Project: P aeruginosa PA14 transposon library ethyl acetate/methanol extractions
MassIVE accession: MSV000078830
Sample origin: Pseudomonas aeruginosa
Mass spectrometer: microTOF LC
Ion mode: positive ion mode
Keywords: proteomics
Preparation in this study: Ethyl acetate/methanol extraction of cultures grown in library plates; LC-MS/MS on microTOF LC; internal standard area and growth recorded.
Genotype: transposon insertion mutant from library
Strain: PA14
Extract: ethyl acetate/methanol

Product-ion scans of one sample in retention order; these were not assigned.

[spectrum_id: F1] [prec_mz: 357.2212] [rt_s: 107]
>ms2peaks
86.0972	10
130.0507	16
147.0776	26
148.0772	7
167.0782	7
183.1419	13
185.1665	7
211.1448	6
214.0815	5
227.1068	14
228.1078	6
244.1295	100
245.1284	7
295.0981	4

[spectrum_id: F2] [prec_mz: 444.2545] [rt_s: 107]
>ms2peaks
70.0695	12
140.0717	39
157.0959	9
184.1100	22
185.0897	29
185.1660	12
202.1165	12
212.1050	17
213.0922	14
215.1381	100
216.1433	22
230.1144	64
231.1123	24
244.1280	40

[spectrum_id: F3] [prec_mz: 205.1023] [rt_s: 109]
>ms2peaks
115.0537	23
117.0637	12
118.0661	72
127.0589	8
130.0672	21
132.0770	9
142.0653	22
143.0727	75
144.0822	27
146.0604	100
147.0614	9
159.0924	18
170.0596	29
188.0719	12

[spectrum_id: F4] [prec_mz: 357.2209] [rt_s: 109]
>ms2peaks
70.0658	8
84.0445	4
116.0714	4
130.0475	12
147.0777	41
165.1090	6
185.1649	9
188.0663	7
209.0951	5
226.1199	8
227.1012	13
228.1152	6
244.1306	100
245.1328	14

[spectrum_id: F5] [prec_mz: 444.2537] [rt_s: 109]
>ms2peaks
112.0758	9
140.0724	31
167.0843	15
169.1398	15
170.1425	9
184.1072	39
185.0919	35
202.1218	9
213.0902	22
215.1395	100
230.1142	100
231.1155	21
244.1270	34
409.2159	9

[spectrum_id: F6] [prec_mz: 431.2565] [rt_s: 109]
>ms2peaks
70.0691	22
86.0960	22
146.0616	34
157.0992	10
164.1195	10
170.0593	17
171.1082	14
187.1441	30
188.0705	68
205.1011	18
215.1413	12
217.1161	100
218.1228	31
318.1713	10

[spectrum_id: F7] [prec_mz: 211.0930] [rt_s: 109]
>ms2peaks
93.0431	4
98.0640	4
104.0474	5
110.0731	11
120.1230	5
156.0640	5
162.0927	5
167.0717	11
168.0693	100
169.0692	19
182.0845	8
183.0886	24
196.0660	29
197.0769	7

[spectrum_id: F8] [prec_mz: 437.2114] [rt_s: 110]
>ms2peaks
70.0632	6
136.0781	48
146.0597	14
175.1503	8
203.1029	100
205.1012	17
207.1156	43
208.1178	6
212.1141	5
213.1167	5
244.1331	5
289.1609	6
337.1746	5
394.1839	5

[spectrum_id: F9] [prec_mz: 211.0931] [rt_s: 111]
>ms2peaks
110.0696	8
115.0576	9
123.0537	6
130.0653	5
141.0681	4
157.0851	4
168.0685	100
169.0671	12
182.0854	7
183.0920	44
184.0905	6
194.1193	4
196.0653	25
197.0710	9

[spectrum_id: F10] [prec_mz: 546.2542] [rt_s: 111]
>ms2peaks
70.0641	5
127.0866	6
148.0641	7
157.0988	22
170.0846	5
171.1085	6
185.0914	46
187.1098	24
203.1021	6
235.0934	29
264.1282	5
314.1362	7
332.1473	100
333.1539	9

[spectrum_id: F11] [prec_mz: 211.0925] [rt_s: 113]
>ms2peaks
77.0398	2
95.0581	3
110.0710	6
166.0739	2
167.0581	3
168.0683	100
169.0718	8
178.0641	2
181.0813	4
183.0905	44
184.0954	7
192.0732	2
196.0619	36
197.0650	20

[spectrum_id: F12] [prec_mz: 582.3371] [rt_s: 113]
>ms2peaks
84.0855	11
129.1022	100
212.1039	13
215.1399	92
216.1433	11
226.1655	11
239.1490	10
240.1245	19
254.1451	24
343.2309	28
344.2317	12
351.1663	27
368.1942	34
465.2457	15
